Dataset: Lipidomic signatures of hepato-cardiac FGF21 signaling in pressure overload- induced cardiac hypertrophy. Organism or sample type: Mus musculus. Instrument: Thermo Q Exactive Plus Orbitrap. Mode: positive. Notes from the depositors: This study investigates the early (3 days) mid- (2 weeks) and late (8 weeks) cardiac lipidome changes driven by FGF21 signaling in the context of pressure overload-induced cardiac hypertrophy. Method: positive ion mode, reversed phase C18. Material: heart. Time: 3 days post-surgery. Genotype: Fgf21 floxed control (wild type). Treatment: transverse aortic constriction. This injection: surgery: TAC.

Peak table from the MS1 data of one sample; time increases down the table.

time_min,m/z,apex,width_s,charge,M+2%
12.64,768.552,1.5e6,18,1,10
12.64,833.674,1.3e5,16,1,-
12.64,847.690,1.2e5,18,1,-
12.64,872.653,7.3e4,17,1,-
12.66,790.534,3.8e5,18,1,-
12.66,847.641,9.5e4,20,-,-
12.66,1492.131,8.3e4,11,1,-
12.67,660.557,7.2e4,13,-,-
12.69,605.551,1.5e5,18,1,-
12.70,846.637,1.6e5,24,-,-
12.71,195.123,1.5e5,6,-,-
12.73,774.591,1.5e5,14,-,-
12.75,700.564,9.8e4,19,1,-
12.76,211.193,1.6e5,66,-,-
12.79,225.209,2.2e5,67,-,-
12.80,767.579,1.0e5,16,-,-
12.82,1359.850,1.9e5,13,1,37
12.82,1337.868,1.0e5,13,1,-
12.83,284.206,8.0e4,76,-,-
12.85,227.206,7.2e4,56,-,-
12.93,1334.836,1.1e5,10,-,-
12.93,614.548,9.5e4,9,-,-
12.94,178.159,1.6e5,253,-,-
12.94,819.570,1.4e5,13,-,-
12.94,833.605,7.9e4,8,-,-
12.96,592.567,4.5e5,10,1,-
12.96,574.556,2.5e5,10,1,-
12.96,650.620,8.5e4,8,-,-
12.97,796.585,1.7e6,13,1,-
12.97,870.697,2.3e5,11,1,-
12.97,898.728,1.7e5,11,1,-
12.97,1333.833,1.6e5,10,-,-
12.97,460.269,1.6e5,92,-,-
12.97,855.661,1.6e5,13,1,-
12.97,912.744,1.1e5,10,1,-
12.97,1311.851,1.0e5,9,1,-
12.99,856.681,3.6e5,11,1,21
12.99,869.676,2.8e5,10,1,-
12.99,818.567,2.5e5,13,-,-
12.99,793.613,2.3e5,10,1,-
12.99,636.556,1.1e5,22,-,-
12.99,880.612,1.0e5,13,1,-
12.99,808.666,1.0e5,8,-,-
13.00,853.676,1.7e5,11,1,-
13.00,782.650,1.0e5,6,-,-
13.03,644.598,1.7e5,11,1,-
13.03,364.232,1.4e5,84,-,-
13.03,696.650,1.1e5,28,1,-
13.03,626.587,8.4e4,6,-,-
13.05,831.694,1.9e6,11,1,13
13.05,813.684,7.5e5,12,-,-
13.05,822.601,3.5e5,15,1,-
13.05,876.647,3.2e5,15,1,-
13.05,794.568,2.8e5,12,1,-
13.05,817.901,1.6e5,13,-,-
13.05,613.679,1.3e5,13,-,-
13.05,815.689,1.0e5,8,-,-
13.05,613.428,8.2e4,5,-,-
13.05,352.305,7.7e4,35,-,-
13.06,772.587,1.8e6,13,1,13
13.06,623.620,3.5e5,18,1,-
13.06,354.284,3.2e5,245,-,-
13.06,163.075,2.3e5,228,-,-
13.06,792.590,1.8e5,41,-,-
13.06,609.604,8.8e4,14,-,-
13.06,748.544,7.2e4,25,-,-
13.06,275.277,6.8e4,79,-,-
13.09,805.679,1.1e6,10,1,15
13.09,171.185,1.0e6,261,-,-
13.09,610.624,4.2e5,17,1,-
13.09,424.363,2.1e5,32,-,-
13.09,600.468,1.1e5,62,-,-
13.09,806.643,9.8e4,18,-,-
13.09,863.635,9.7e4,19,-,-
13.09,562.403,9.6e4,17,-,-
13.09,458.347,7.4e4,24,-,-
13.10,662.572,7.6e5,7,-,-
13.10,599.503,2.7e5,17,1,-
13.10,756.591,2.4e5,7,1,-
13.10,872.680,2.2e5,7,-,-
13.10,1204.777,1.8e5,9,1,-
13.10,1187.750,1.5e5,13,1,-
13.10,473.265,1.5e5,80,-,-
13.10,556.442,1.2e5,107,-,-
13.10,1209.732,1.2e5,7,-,-
13.10,408.368,1.0e5,29,-,-
13.10,856.582,9.1e4,18,-,-
13.10,416.264,8.3e4,89,-,-
13.10,485.387,7.9e4,13,-,-
13.10,504.353,7.4e4,73,-,-
13.14,167.154,1.6e6,318,-,-
13.14,565.567,1.5e6,17,1,8
13.14,874.668,1.5e6,11,1,17
13.14,746.606,1.1e6,15,1,9
13.14,798.602,5.2e5,9,-,-
13.14,742.575,4.2e5,9,-,-
13.14,526.431,2.3e5,26,-,-
13.14,570.457,2.0e5,21,-,-
13.14,468.389,1.9e5,24,-,-
13.14,512.415,1.4e5,27,-,-
13.14,614.484,1.3e5,71,-,-
13.14,515.424,9.2e4,24,-,-
13.14,820.583,9.2e4,21,-,-
13.14,658.510,8.7e4,30,-,-
13.14,634.452,8.3e4,26,-,-
13.14,380.337,8.2e4,62,-,-
13.14,422.384,8.0e4,30,-,-
13.14,628.500,7.7e4,11,-,-
13.14,466.410,7.2e4,17,-,-
13.14,330.227,7.0e4,181,-,-
13.17,666.687,1.2e6,15,1,10
13.17,786.601,1.1e6,25,1,-
13.17,759.638,1.1e6,25,1,-
13.17,864.647,9.1e5,10,1,-
13.17,825.683,7.0e5,8,1,-
13.17,763.605,4.5e5,25,1,-
13.17,482.405,3.1e5,23,-,-
13.17,438.378,2.7e5,27,1,-
13.17,756.627,2.2e5,15,1,-
13.17,720.591,1.9e5,27,-,-
13.17,812.671,1.6e5,17,-,-
13.17,496.420,1.6e5,27,-,-
13.17,874.648,1.4e5,7,-,-
13.17,540.447,1.4e5,38,-,-
13.17,768.591,1.4e5,22,-,-
13.17,584.473,1.2e5,32,-,-
13.17,793.594,1.1e5,35,-,-
13.17,372.347,8.9e4,27,-,-
13.17,745.594,8.7e4,24,-,-
13.17,408.295,7.8e4,85,-,-
13.17,298.346,7.8e4,103,-,-
13.17,226.159,7.7e4,72,-,-
13.17,402.357,7.3e4,24,-,-
13.21,840.647,2.0e6,12,1,-
13.21,806.570,1.7e6,38,1,12
13.21,826.571,1.2e6,8,1,-
13.21,891.694,6.5e5,8,-,-
13.21,184.073,6.5e5,20,-,-
13.21,758.570,5.3e5,34,1,-
13.21,860.685,4.5e5,8,-,-
13.21,782.570,3.8e5,34,1,-
13.21,790.575,3.5e5,25,1,-
13.21,818.641,3.0e5,17,1,-
13.21,846.669,2.8e5,17,1,-
13.21,784.586,2.7e5,27,1,-
13.21,812.616,2.6e5,35,1,-
13.21,452.394,1.7e5,21,-,-
13.21,487.506,1.5e5,24,-,-
13.21,360.238,1.4e5,89,-,-
13.21,832.584,1.2e5,35,1,-
13.21,256.263,8.5e4,138,-,-
13.24,821.650,5.4e5,10,1,32
13.24,458.471,3.0e5,20,1,-
13.24,822.636,2.7e5,8,1,-
13.24,568.566,2.6e5,10,-,-
13.24,824.614,2.3e5,21,-,-
13.24,878.663,1.2e5,8,-,-
13.24,282.279,9.5e4,36,-,-
13.24,448.327,8.4e4,71,-,-
13.24,400.378,7.9e4,34,-,-
13.24,460.290,7.7e4,85,-,-
13.27,612.593,9.2e5,6,-,-
13.27,866.663,8.1e5,17,1,16
13.27,734.570,6.3e5,23,1,-
13.27,341.304,4.2e5,8,-,-
13.27,792.553,3.7e5,43,1,-
13.27,770.604,2.1e5,14,-,-
13.27,852.647,2.0e5,30,1,-
13.27,270.315,1.4e5,149,-,-
13.27,376.269,1.1e5,88,-,-
13.27,501.408,9.6e4,24,-,-
13.27,434.275,8.6e4,84,-,-
13.27,610.577,7.2e4,38,-,-
13.27,400.269,7.2e4,81,-,-
13.31,369.428,2.1e5,42,-,-
13.31,796.619,1.9e5,8,-,-
13.31,714.581,1.8e5,12,-,-
13.31,450.357,1.6e5,20,-,-
13.31,595.588,1.5e5,15,-,-
13.31,362.253,1.4e5,87,-,-
13.31,390.248,1.3e5,87,-,-
13.31,392.264,1.1e5,86,-,-
13.31,836.543,1.0e5,43,-,-
13.31,490.337,9.8e4,30,-,-
13.31,748.528,9.0e4,22,-,-
13.31,474.306,8.2e4,33,-,-
13.34,807.609,1.6e6,10,1,-
13.34,828.647,1.1e6,17,1,17
13.34,514.534,7.0e5,30,-,-
13.34,802.676,6.5e5,8,-,-
13.34,822.601,4.7e5,8,-,-
13.34,371.315,3.5e5,28,1,-
13.34,770.651,3.2e5,10,-,-
13.34,753.565,2.9e5,16,-,-
13.34,430.389,1.9e5,30,-,-
13.34,492.404,1.3e5,38,-,-
13.34,396.456,1.3e5,30,-,-
13.34,416.373,1.2e5,32,-,-
13.34,728.604,8.4e4,17,-,-
13.34,430.280,7.2e4,89,-,-
